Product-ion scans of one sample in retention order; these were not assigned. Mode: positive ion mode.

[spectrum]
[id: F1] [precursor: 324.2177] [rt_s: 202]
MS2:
149.0237 [31]
177.0872 [4]
205.0825 [17]
219.0910 [3]
279.0874 [6]
279.1552 [50]
289.1505 [9]
307.2342 [8]
307.2664 [4]
324.2220 [100]

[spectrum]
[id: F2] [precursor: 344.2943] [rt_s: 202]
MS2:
98.9821 [9]
152.0621 [7]
215.0226 [8]
250.9986 [7]
284.2955 [99]
285.3006 [6]
327.0039 [11]
327.0777 [100]
327.2058 [12]
344.2947 [23]

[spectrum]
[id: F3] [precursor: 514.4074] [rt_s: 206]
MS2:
171.0312 [4]
181.0844 [3]
195.0792 [5]
247.1382 [3]
301.1382 [12]
413.2670 [13]
435.3917 [3]
479.3782 [6]
497.3857 [3]
514.4040 [100]

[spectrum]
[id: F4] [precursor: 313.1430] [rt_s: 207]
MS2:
91.0553 [80]
121.0271 [5]
149.0229 [100]
205.0853 [30]
239.0635 [10]
271.1669 [4]
277.2137 [4]
296.1695 [5]
296.2132 [7]
313.1449 [67]

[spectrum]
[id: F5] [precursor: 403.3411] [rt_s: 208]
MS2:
57.0701 [2]
71.0488 [1]
109.1025 [2]
135.1160 [2]
137.0779 [1]
267.2712 [2]
367.3214 [2]
385.1965 [3]
385.3325 [100]
403.3448 [71]

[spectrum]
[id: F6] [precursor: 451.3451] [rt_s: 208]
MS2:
59.0610 [13]
60.0641 [6]
60.0795 [2]
308.2878 [4]
308.3076 [4]
350.2368 [3]
368.1943 [4]
390.9702 [3]
391.2518 [6]
451.3445 [100]

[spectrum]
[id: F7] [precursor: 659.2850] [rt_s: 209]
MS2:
89.0619 [2]
133.0821 [2]
177.1113 [5]
221.1285 [4]
265.1606 [2]
468.3871 [2]
650.9681 [19]
651.0090 [2]
657.2070 [4]
659.2885 [100]

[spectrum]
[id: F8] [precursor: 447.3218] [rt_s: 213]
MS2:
59.0616 [40]
149.0249 [1]
341.0221 [4]
406.3075 [12]
412.3470 [6]
447.3247 [100]

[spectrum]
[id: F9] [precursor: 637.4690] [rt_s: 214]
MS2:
133.0894 [4]
393.0728 [5]
393.0932 [5]
413.2603 [4]
449.1329 [6]
525.1791 [18]
581.2388 [59]
628.9413 [8]
628.9858 [7]
637.4720 [100]

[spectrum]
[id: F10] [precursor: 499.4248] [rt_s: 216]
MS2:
59.0636 [22]
295.1925 [11]
373.9704 [4]
382.3305 [3]
413.2603 [13]
439.1265 [4]
439.3188 [4]
464.3529 [4]
482.4367 [4]
499.4276 [100]

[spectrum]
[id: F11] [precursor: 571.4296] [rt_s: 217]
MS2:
133.0848 [5]
177.1130 [3]
221.1411 [3]
355.7881 [2]
413.2646 [10]
436.7724 [3]
562.9147 [22]
563.4046 [3]
569.6116 [2]
571.4292 [100]

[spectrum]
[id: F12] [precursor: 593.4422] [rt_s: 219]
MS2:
89.0609 [3]
133.0856 [6]
298.3043 [3]
355.8069 [4]
429.2432 [4]
555.2677 [3]
576.3505 [4]
576.3813 [8]
584.9288 [18]
593.4460 [100]

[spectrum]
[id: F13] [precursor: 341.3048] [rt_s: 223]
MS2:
59.0659 [4]
91.0583 [4]
149.1315 [5]
152.0646 [11]
165.0679 [9]
229.0349 [4]
229.0471 [4]
265.0721 [5]
301.1526 [8]
341.3057 [100]

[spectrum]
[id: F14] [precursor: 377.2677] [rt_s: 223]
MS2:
149.0230 [82]
167.0314 [22]
214.9512 [7]
247.1448 [8]
256.9644 [42]
267.2665 [10]
268.2697 [13]
279.1601 [31]
342.3111 [100]
360.3198 [59]

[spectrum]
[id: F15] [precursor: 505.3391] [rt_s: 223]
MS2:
59.0622 [13]
89.0599 [10]
133.0848 [7]
353.2158 [11]
362.2203 [18]
370.7227 [7]
487.3848 [6]
488.3668 [6]
496.8821 [65]
505.3406 [100]

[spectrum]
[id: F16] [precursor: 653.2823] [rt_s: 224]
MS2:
301.1416 [1]
329.0993 [4]
409.0681 [2]
541.1580 [11]
580.2453 [2]
597.2217 [28]
597.2645 [1]
636.3158 [5]
636.3525 [4]
653.2805 [100]

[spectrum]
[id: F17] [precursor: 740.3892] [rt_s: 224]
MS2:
88.1115 [14]
240.2331 [7]
241.2317 [2]
304.0860 [2]
414.2470 [1]
522.2728 [1]
681.4375 [2]
722.4967 [1]
723.4227 [3]
740.3912 [100]

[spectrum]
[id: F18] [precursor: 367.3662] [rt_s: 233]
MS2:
86.0983 [5]
88.1127 [100]
89.1153 [42]
163.1460 [2]
279.2710 [3]
280.1058 [4]
322.2966 [3]
322.3110 [12]
337.3628 [13]
367.3677 [51]

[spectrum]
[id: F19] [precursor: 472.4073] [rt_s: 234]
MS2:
59.0628 [29]
102.1265 [9]
301.1323 [8]
413.2661 [81]
413.2993 [9]
414.2568 [6]
414.2680 [35]
437.3462 [9]
437.3683 [6]
472.4033 [100]

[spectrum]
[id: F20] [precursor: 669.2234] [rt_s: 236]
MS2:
59.0624 [16]
59.0913 [1]
237.1570 [1]
279.0936 [5]
413.2747 [4]
607.2261 [3]
669.2233 [100]

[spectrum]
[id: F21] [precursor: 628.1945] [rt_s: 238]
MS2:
223.0635 [24]
267.0000 [17]
281.0521 [16]
341.0160 [16]
355.0709 [79]
371.1026 [100]
429.0871 [13]
445.1186 [27]
593.1602 [9]
628.1963 [85]

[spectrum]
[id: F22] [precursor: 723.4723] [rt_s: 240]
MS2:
163.1109 [2]
184.0735 [8]
185.0765 [2]
203.1415 [2]
219.1746 [100]
413.2596 [3]
432.2203 [2]
488.2685 [2]
650.3736 [8]
706.4383 [46]

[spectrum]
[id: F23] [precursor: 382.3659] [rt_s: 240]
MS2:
59.0533 [1]
88.1065 [2]
100.1098 [2]
102.1225 [3]
118.1224 [19]
169.0576 [2]
309.2892 [4]
365.3034 [3]
382.3674 [100]

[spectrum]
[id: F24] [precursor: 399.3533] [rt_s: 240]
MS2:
175.0123 [100]
199.0753 [24]
247.2476 [36]
256.9654 [28]
299.1561 [77]
299.1725 [30]
338.9613 [63]
381.2985 [33]
381.3121 [33]
381.3288 [33]

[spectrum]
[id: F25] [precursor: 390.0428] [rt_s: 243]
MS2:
129.0569 [18]
149.0240 [100]
167.0361 [66]
279.1572 [61]
355.2812 [5]
373.3184 [16]

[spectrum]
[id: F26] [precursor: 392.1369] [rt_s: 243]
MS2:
57.0730 [4]
71.0875 [7]
113.1331 [4]
149.0231 [100]
150.0261 [64]
167.0340 [18]
168.0374 [11]
262.1522 [4]
279.1592 [7]
280.1630 [10]

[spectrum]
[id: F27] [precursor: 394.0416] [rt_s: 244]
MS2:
149.0232 [89]
150.0266 [100]
151.0280 [93]
152.0302 [26]
167.0337 [10]
168.0370 [12]
169.0395 [16]
170.0418 [7]
281.1635 [12]
282.1693 [7]

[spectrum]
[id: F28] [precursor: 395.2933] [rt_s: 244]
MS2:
149.0223 [19]
150.0261 [72]
151.0287 [100]
152.0298 [80]
153.0336 [17]
169.0360 [14]
170.0423 [23]
281.1745 [13]
283.1778 [22]
378.3402 [21]

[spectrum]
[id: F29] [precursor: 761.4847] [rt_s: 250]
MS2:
179.1057 [3]
184.0726 [4]
203.1435 [1]
219.1741 [50]
618.4405 [1]
632.3342 [1]
688.3974 [3]
743.5108 [1]
744.4601 [7]
761.4882 [100]

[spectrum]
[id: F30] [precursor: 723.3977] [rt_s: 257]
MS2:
59.0617 [4]
184.0734 [60]
185.0750 [12]
270.2431 [10]
497.3351 [7]
582.5056 [7]
582.5320 [4]
705.5034 [7]
705.5338 [9]
723.4012 [100]

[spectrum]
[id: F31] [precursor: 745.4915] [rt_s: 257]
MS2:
163.1104 [2]
184.0737 [4]
219.1738 [35]
562.4337 [2]
562.4587 [2]
604.5049 [2]
686.4455 [3]
728.4487 [3]
728.4794 [4]
745.4998 [100]

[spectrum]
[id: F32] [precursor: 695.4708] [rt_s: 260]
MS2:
163.1144 [2]
184.0730 [1]
203.1406 [2]
219.1749 [44]
415.2824 [2]
566.3220 [3]
580.5414 [13]
622.3813 [2]
678.4368 [1]
695.4767 [100]

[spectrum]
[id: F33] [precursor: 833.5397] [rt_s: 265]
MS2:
163.1109 [2]
219.1739 [7]
542.2935 [2]
598.3508 [10]
704.3963 [7]
742.4446 [2]
760.4549 [21]
770.5232 [1]
816.5255 [9]
833.5389 [100]

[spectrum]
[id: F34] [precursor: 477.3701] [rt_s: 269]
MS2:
59.0624 [32]
86.0711 [4]
139.1262 [2]
376.2888 [3]
436.3206 [11]
460.2820 [1]
477.3659 [100]

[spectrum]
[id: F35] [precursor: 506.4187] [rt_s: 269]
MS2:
88.1116 [52]
95.0478 [4]
116.1089 [6]
116.1401 [8]
377.1777 [6]
377.1859 [14]
433.2519 [6]
489.2970 [23]
489.3247 [41]
506.4156 [100]

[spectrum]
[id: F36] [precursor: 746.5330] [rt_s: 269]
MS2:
184.0721 [13]
219.1712 [2]
220.1750 [1]
338.3448 [1]
391.2944 [3]
392.2952 [3]
728.4602 [1]
728.5309 [15]
728.5815 [1]
746.5298 [100]

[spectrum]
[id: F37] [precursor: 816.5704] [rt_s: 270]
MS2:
184.0723 [10]
431.2190 [3]
505.2450 [4]
506.2426 [5]
639.5051 [2]
657.5056 [2]
782.5760 [10]
798.5634 [21]
799.5868 [3]
816.5618 [100]

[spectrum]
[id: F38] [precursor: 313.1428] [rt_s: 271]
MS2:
91.0551 [84]
121.0311 [4]
149.0235 [100]
170.1139 [4]
205.0898 [28]
212.1400 [5]
253.2159 [4]
295.2351 [4]
296.2400 [4]
313.1448 [32]

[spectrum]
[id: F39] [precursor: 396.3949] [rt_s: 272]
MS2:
59.0626 [90]
118.0904 [1]
338.3410 [13]
379.3313 [2]
379.3684 [4]
396.3958 [100]

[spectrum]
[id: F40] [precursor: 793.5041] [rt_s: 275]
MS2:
184.0725 [35]
311.2587 [85]
385.2726 [62]
621.4894 [7]
759.5582 [8]
759.5959 [7]
775.4824 [8]
775.5645 [11]
776.5156 [11]
793.5048 [100]

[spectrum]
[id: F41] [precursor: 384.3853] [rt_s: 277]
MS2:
163.1434 [6]
302.1432 [33]
336.3655 [6]
349.3456 [6]
366.3237 [4]
366.3698 [100]
367.2614 [5]
367.2834 [4]
367.3586 [7]
384.3826 [48]

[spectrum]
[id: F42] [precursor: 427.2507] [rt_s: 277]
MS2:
88.1104 [3]
164.9852 [7]
179.0000 [18]
194.9979 [2]
247.0652 [7]
261.0851 [2]
263.0604 [3]
409.3661 [5]
410.2921 [2]
427.2541 [100]

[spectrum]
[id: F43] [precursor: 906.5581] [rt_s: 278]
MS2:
59.0643 [2]
503.1903 [17]
504.1832 [6]
504.2042 [9]
621.3129 [4]
627.3095 [3]
628.2891 [2]
743.3770 [1]
875.1848 [2]
906.5548 [100]

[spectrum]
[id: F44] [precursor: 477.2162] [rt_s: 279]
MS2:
59.0618 [14]
215.1420 [8]
223.0522 [10]
271.2044 [9]
279.1166 [22]
305.0372 [8]
335.1785 [41]
361.0984 [26]
417.1596 [100]
477.2195 [8]

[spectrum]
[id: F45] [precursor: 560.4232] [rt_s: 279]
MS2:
88.1108 [19]
397.2935 [3]
525.4021 [2]
543.3876 [4]
560.4202 [100]

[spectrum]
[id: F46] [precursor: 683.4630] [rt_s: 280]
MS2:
455.1274 [4]
500.4446 [7]
510.1907 [10]
511.1946 [15]
566.2527 [8]
567.2547 [15]
621.3091 [3]
622.3183 [17]
623.3184 [100]
624.4346 [11]

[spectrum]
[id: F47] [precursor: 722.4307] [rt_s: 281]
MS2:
101.1074 [2]
102.1278 [21]
184.0732 [1]
279.1156 [1]
433.1557 [1]
453.1227 [1]
509.1895 [4]
565.2473 [3]
621.3129 [49]
722.4297 [100]

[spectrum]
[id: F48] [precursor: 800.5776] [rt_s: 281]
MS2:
180.1496 [1]
184.0729 [12]
185.0749 [1]
625.5369 [1]
641.5147 [3]
643.2853 [1]
659.5429 [1]
766.5370 [1]
782.5747 [16]
800.5787 [100]

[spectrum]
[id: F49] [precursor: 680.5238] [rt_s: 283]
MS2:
59.0626 [39]
60.0639 [5]
184.0729 [14]
335.1770 [4]
453.1202 [5]
509.1833 [21]
565.2495 [18]
621.3102 [100]
622.3173 [5]
680.5273 [19]

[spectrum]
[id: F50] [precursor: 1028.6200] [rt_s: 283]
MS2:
335.1767 [2]
391.2817 [3]
453.1220 [1]
509.1851 [6]
565.2432 [8]
621.3096 [100]
638.3369 [36]
643.2851 [1]
1028.6169 [15]

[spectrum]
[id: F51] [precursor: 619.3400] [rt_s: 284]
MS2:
478.4295 [32]
478.4476 [100]

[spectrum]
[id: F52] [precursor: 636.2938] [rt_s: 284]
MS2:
184.0692 [30]
184.0848 [14]
509.2063 [24]
619.2803 [26]
619.3101 [18]
621.3066 [100]
622.3046 [9]

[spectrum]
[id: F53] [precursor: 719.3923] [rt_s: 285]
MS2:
99.0922 [7]
184.0731 [100]
367.0927 [3]
441.2904 [4]
465.3452 [4]
547.4786 [5]
578.5057 [4]
701.5453 [9]
701.5746 [6]
719.3936 [22]

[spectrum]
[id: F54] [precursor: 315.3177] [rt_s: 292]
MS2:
92.0594 [8]
95.0870 [6]
97.1026 [8]
150.1364 [10]
214.1111 [8]
248.2449 [25]
266.2581 [35]
298.2241 [10]
298.2821 [100]
298.3066 [7]

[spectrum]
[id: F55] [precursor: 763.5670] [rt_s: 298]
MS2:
143.1536 [13]
184.0715 [13]
309.2413 [64]
310.2451 [60]
339.2902 [97]
340.2914 [100]
574.4927 [18]
728.4940 [22]
728.5349 [7]
746.5075 [85]

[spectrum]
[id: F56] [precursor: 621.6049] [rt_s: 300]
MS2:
223.0538 [12]
271.2086 [8]
279.1124 [13]
335.1752 [10]
397.0620 [6]
453.1251 [19]
509.1857 [64]
526.2281 [4]
565.2466 [52]
621.6064 [100]

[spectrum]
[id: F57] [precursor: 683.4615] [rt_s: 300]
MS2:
59.0641 [71]
264.2672 [26]
301.1338 [31]
511.1845 [18]
623.2998 [60]
623.3436 [60]
624.4879 [100]
625.4829 [50]

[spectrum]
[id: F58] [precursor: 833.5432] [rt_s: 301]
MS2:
592.2692 [7]
648.5005 [5]
704.4086 [6]
748.4963 [7]
760.4608 [12]
773.4850 [6]
773.5071 [9]
775.5667 [31]
816.5239 [10]
833.5395 [100]

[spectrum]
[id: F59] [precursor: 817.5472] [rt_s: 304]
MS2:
163.1115 [4]
219.1742 [14]
364.1891 [5]
470.2296 [7]
526.2938 [9]
632.3316 [11]
688.3941 [37]
744.4572 [19]
800.5236 [10]
817.5510 [100]

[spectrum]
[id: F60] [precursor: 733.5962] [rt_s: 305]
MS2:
184.0733 [23]
675.5449 [100]
733.5967 [22]

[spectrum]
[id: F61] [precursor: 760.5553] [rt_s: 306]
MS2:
184.0736 [20]
601.5207 [5]
619.4758 [5]
619.5278 [2]
675.5511 [2]
702.5107 [100]
742.5459 [4]

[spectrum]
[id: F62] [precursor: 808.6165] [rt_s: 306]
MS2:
184.0713 [13]
337.2740 [2]
339.2893 [7]
496.3199 [2]
623.5038 [69]
625.5110 [2]
649.5061 [2]
750.5706 [100]
790.5636 [2]
791.5323 [3]

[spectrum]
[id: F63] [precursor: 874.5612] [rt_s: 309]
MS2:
184.0739 [2]
375.2897 [23]
385.2746 [20]
518.1559 [4]
575.5084 [9]
603.5372 [5]
821.5103 [3]
839.5179 [6]
857.5253 [10]
874.5734 [100]

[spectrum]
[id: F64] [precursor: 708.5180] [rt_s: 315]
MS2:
88.1153 [15]
184.0702 [32]
313.2721 [26]
430.2479 [12]
523.4698 [12]
525.5024 [45]
649.4810 [50]
649.5094 [39]
650.5060 [100]
708.5191 [67]

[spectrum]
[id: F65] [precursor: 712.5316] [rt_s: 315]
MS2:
184.0723 [76]
523.4729 [43]
529.4125 [15]
540.4721 [15]
571.4523 [27]
653.4057 [14]
664.4659 [34]
664.4977 [11]
700.4883 [13]
701.5576 [100]

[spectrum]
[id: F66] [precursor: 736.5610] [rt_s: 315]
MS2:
184.0718 [19]
551.4932 [4]
678.5064 [100]
736.5533 [60]

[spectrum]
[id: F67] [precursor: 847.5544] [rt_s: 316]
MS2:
184.0717 [18]
365.3059 [100]
385.2753 [65]
675.5357 [14]
701.5549 [18]
702.5665 [29]
788.4985 [19]
789.5878 [13]
789.6229 [18]
830.4978 [13]

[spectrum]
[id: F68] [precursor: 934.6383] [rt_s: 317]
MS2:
415.1721 [4]
471.2318 [4]
527.3047 [8]
637.2995 [8]
675.3575 [5]
693.3660 [10]
731.4174 [8]
749.4270 [16]
805.4890 [6]
934.6446 [100]

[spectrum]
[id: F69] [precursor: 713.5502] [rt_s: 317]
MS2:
184.0711 [24]
540.4785 [2]
572.4691 [2]
654.4144 [1]
701.5602 [3]
702.5704 [6]
704.5034 [6]
704.5317 [12]
705.5375 [10]
713.5557 [100]

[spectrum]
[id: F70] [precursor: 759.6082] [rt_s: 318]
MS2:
184.0732 [20]
363.2853 [3]
574.5023 [3]
618.4649 [1]
699.5413 [5]
701.5583 [100]

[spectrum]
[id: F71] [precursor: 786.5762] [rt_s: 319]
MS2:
184.0727 [17]
601.5135 [4]
627.5383 [1]
645.5468 [5]
728.5241 [100]
786.5746 [73]

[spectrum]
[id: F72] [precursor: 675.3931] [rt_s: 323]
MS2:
125.0053 [2]
184.0724 [100]
185.0793 [2]
269.2543 [2]
397.2821 [3]
534.4569 [7]
657.5484 [2]

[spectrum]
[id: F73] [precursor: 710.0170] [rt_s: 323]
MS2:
184.0711 [9]
185.0821 [4]
450.2947 [7]
476.3217 [22]
494.4820 [12]
516.5059 [4]
521.4673 [4]
692.5735 [5]
704.5165 [17]
710.0114 [100]

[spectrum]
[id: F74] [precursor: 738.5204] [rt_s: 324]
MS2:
184.0722 [13]
549.4913 [100]
555.4257 [6]
555.4428 [10]
595.4975 [8]
596.4736 [15]
597.4789 [91]
679.4371 [24]
721.5051 [12]
726.5032 [13]

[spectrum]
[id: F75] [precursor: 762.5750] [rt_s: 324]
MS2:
184.0728 [14]
577.5139 [2]
621.5449 [1]
704.5227 [100]
762.5765 [24]

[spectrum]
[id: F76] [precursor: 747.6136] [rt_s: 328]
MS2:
184.0738 [21]
339.2941 [1]
575.5051 [10]
689.5618 [100]
747.6100 [30]

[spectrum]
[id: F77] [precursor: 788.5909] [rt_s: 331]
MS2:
184.0726 [14]
599.5043 [1]
730.5396 [100]
788.5920 [27]

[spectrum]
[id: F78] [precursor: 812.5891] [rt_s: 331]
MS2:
184.0732 [12]
339.2913 [3]
340.2993 [2]
341.2954 [2]
625.5140 [8]
626.5233 [11]
627.5247 [65]
754.5394 [100]

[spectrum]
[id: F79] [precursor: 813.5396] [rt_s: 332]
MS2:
184.0727 [14]
339.2915 [2]
626.5220 [9]
627.5349 [8]
628.5276 [22]
730.5394 [15]
754.5349 [6]
754.5674 [3]
755.5443 [100]
813.5335 [24]

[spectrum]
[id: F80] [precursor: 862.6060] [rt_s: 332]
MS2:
184.0722 [11]
731.5369 [2]
804.5560 [100]
862.6106 [26]

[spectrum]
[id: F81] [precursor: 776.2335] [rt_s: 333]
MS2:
184.0724 [19]
355.0693 [27]
371.1005 [29]
445.1216 [16]
503.1060 [14]
717.4486 [14]
718.5389 [17]
730.5424 [46]
741.1978 [14]
776.2337 [100]

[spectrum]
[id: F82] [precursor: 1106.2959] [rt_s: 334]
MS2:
184.0721 [7]
569.4505 [3]
693.4490 [9]
718.5465 [7]
730.5419 [78]
731.5421 [6]
731.5652 [3]
752.5223 [100]
753.5309 [5]
1106.2958 [45]

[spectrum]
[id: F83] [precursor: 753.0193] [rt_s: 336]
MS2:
146.9807 [14]
184.0742 [11]
547.4738 [28]
563.5069 [14]
569.4560 [89]
570.4551 [21]
693.4439 [100]
694.4490 [25]
730.5544 [8]
753.0204 [18]

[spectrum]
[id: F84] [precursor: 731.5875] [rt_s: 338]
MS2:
86.0972 [3]
124.9997 [7]
184.0726 [100]
185.0753 [43]
477.3188 [2]
494.3241 [2]
495.3270 [3]
548.4755 [2]
729.2089 [11]

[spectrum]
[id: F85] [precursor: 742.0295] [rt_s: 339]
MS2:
184.0724 [100]
569.4573 [12]
570.4474 [8]
682.4490 [8]
693.4427 [12]
693.4684 [6]
694.4529 [11]
730.5408 [80]
731.5474 [84]
742.0363 [32]

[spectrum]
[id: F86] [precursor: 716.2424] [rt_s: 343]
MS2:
184.0729 [100]
185.0750 [7]
285.2415 [15]
309.2488 [7]
547.4844 [6]
554.5029 [4]
657.4679 [6]
691.6115 [12]
697.5930 [7]
713.5338 [8]

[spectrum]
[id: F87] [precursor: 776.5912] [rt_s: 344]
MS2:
184.0727 [18]
339.2893 [29]
340.2929 [27]
718.5385 [100]
758.5506 [5]

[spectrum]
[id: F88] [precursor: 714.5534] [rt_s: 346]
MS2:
184.0732 [40]
531.4858 [2]
542.4956 [18]
572.4722 [2]
573.4890 [79]
655.4877 [8]
666.4869 [35]
697.5703 [3]
703.5771 [100]
712.3162 [2]

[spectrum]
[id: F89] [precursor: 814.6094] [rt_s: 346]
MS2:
184.0734 [10]
629.5390 [2]
673.5010 [1]
756.5568 [100]
814.6081 [30]

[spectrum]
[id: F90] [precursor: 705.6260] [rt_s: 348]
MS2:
86.0972 [2]
125.0000 [4]
184.0734 [100]
185.0764 [48]
186.0778 [22]
687.5716 [8]
703.3322 [4]

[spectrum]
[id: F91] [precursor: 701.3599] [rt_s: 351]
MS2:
184.0733 [55]
520.4977 [5]
521.4964 [4]
539.5046 [2]
539.5269 [6]
559.4647 [20]
560.4752 [100]
666.5140 [5]
683.5516 [9]
684.4645 [3]

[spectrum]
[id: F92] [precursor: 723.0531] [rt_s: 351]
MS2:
184.0746 [6]
185.0719 [2]
502.4907 [2]
502.5087 [3]
503.5065 [2]
520.5217 [3]
521.5120 [3]
683.4726 [2]
693.5269 [5]
723.0511 [100]

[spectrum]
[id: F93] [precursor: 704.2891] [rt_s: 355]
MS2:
86.0957 [1]
125.0006 [2]
184.0735 [100]
185.0763 [13]
686.5523 [1]
686.5742 [2]
702.3452 [1]

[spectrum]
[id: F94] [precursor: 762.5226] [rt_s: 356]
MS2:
184.0739 [2]
311.2562 [1]
341.3025 [2]
577.5212 [100]
621.4883 [41]
704.5828 [5]
762.5210 [100]

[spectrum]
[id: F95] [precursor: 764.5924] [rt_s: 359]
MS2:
184.0732 [6]
337.2751 [7]
339.2908 [1]
579.5285 [4]
623.5051 [100]
706.5411 [17]

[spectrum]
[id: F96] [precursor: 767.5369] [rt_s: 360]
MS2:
184.0725 [2]
577.5189 [11]
578.5219 [100]
624.5093 [3]
625.5004 [2]
625.5228 [1]
626.5140 [12]
708.4662 [1]
750.5391 [8]

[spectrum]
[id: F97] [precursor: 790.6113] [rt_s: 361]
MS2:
184.0729 [14]
369.3515 [7]
404.3899 [4]
605.5397 [1]
649.5068 [5]
732.5542 [100]
790.6055 [19]

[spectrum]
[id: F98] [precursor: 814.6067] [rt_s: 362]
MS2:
184.0727 [10]
341.3038 [2]
342.3065 [5]
343.3079 [2]
343.3219 [1]
627.5360 [11]
628.5352 [17]
629.5430 [100]
673.5187 [7]
756.5484 [88]

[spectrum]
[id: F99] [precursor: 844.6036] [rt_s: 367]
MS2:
184.0730 [23]
339.2909 [91]
365.3010 [6]
391.3217 [100]
628.5432 [14]
655.5705 [9]
785.4427 [4]
809.5766 [11]
826.6022 [5]
827.5821 [45]

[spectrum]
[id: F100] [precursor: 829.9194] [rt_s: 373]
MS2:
124.9959 [7]
184.0720 [100]
185.0762 [9]
629.5455 [20]
746.5730 [21]
758.5787 [10]
771.5588 [23]
808.5927 [9]
811.5863 [20]
811.6226 [8]

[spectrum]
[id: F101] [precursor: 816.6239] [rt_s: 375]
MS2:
184.0725 [11]
629.5506 [1]
630.5556 [2]
631.5580 [9]
674.5273 [2]
675.5250 [14]
758.5716 [100]

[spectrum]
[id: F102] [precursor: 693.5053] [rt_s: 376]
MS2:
83.0852 [3]
124.9968 [3]
184.0730 [100]
185.0754 [14]
315.2694 [3]
549.5026 [8]
550.4868 [21]
551.4922 [24]
552.4980 [94]
578.5325 [11]

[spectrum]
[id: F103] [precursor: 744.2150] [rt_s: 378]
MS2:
184.0740 [100]
575.4845 [11]
575.5076 [31]
600.4923 [8]
600.5320 [10]
601.5037 [26]
602.5064 [28]
602.5318 [34]
603.5097 [37]
603.5311 [35]

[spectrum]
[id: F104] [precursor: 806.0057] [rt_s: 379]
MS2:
184.0714 [54]
623.5038 [9]
649.5170 [42]
747.4899 [16]
747.5748 [100]
747.6123 [14]
784.6010 [19]
785.5916 [48]
786.5800 [11]
786.6050 [10]

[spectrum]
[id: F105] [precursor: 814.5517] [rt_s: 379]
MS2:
345.2807 [1]
385.2740 [2]
628.5369 [2]
629.5494 [84]
673.5211 [31]
754.4670 [1]
814.5493 [100]

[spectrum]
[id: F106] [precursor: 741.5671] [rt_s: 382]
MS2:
203.1786 [1]
313.2743 [10]
314.2776 [8]
331.2823 [1]
598.5941 [1]
599.5048 [15]
600.5074 [100]

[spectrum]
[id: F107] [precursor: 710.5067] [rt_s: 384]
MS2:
203.1813 [1]
252.2670 [1]
265.2534 [2]
269.2233 [3]
350.2444 [16]
360.1221 [1]
361.2736 [30]
484.2880 [3]
569.4932 [12]
710.5138 [100]

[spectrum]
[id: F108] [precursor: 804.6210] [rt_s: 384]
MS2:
184.0733 [17]
576.5098 [3]
649.5150 [12]
663.5213 [3]
717.5217 [1]
744.1933 [2]
746.5663 [100]
748.5562 [1]

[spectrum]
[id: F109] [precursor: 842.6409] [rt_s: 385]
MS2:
184.0724 [11]
657.5753 [3]
784.5867 [100]
842.6381 [21]

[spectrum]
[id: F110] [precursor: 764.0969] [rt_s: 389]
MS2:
95.0833 [4]
184.0731 [18]
478.3405 [10]
579.5242 [32]
579.5432 [18]
601.5199 [19]
623.4872 [42]
623.5110 [97]
625.5082 [6]
734.5737 [100]

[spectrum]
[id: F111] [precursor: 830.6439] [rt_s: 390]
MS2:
184.0735 [18]
602.5337 [3]
630.5389 [4]
647.4999 [4]
734.5789 [2]
743.5320 [2]
771.4632 [2]
771.4955 [4]
772.5884 [100]
830.6398 [32]

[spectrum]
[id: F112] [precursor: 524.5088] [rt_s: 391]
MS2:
236.2368 [1]
238.2524 [5]
250.2528 [61]
256.2630 [1]
264.2680 [5]
268.2631 [9]
476.4788 [3]
488.4808 [10]
506.4932 [100]
524.5040 [18]

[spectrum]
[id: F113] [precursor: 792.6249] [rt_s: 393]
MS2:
184.0730 [16]
606.5557 [1]
607.5582 [5]
650.5225 [1]
651.5348 [100]
734.5708 [41]

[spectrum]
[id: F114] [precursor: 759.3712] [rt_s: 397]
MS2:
184.0728 [100]
185.0755 [12]
757.1436 [3]

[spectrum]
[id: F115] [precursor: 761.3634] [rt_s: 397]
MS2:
86.0970 [5]
124.9995 [10]
184.0721 [100]
184.8551 [4]
184.9611 [6]
185.0743 [31]
496.3398 [3]
497.3414 [3]
578.5237 [2]
759.1619 [15]

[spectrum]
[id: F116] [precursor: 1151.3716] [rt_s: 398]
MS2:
184.0747 [9]
599.5094 [3]
723.4958 [9]
748.5815 [5]
760.5891 [93]
761.5956 [12]
774.5987 [2]
782.5632 [100]
783.5811 [5]
1151.3673 [31]

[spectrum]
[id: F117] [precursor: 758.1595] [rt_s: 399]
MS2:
124.9988 [2]
184.0728 [100]
185.0760 [3]
615.5387 [3]
616.5280 [6]
617.5200 [2]
617.5457 [3]

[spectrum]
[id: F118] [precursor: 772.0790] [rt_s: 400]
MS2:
184.0728 [51]
577.5185 [5]
599.5087 [8]
600.5000 [8]
630.5480 [4]
723.4891 [15]
724.4957 [10]
760.5887 [100]
761.5894 [82]
772.0778 [25]

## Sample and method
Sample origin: Homo sapiens
Method: positive mode QTOF
Time: 24 hours
Dose: 200 uM
Genotype: LOC antisense knockdown
Medium: delipidated serum DMEM
Treatment: BSA-oleic acid
Strain: HuH-7_Lok
Material: cells
Dataset: Metabolomics Workbench ST000680 - GNPS - Functional genomics study on Non Alcoholic fatty liver disease (NAFLD) - part III
Keywords: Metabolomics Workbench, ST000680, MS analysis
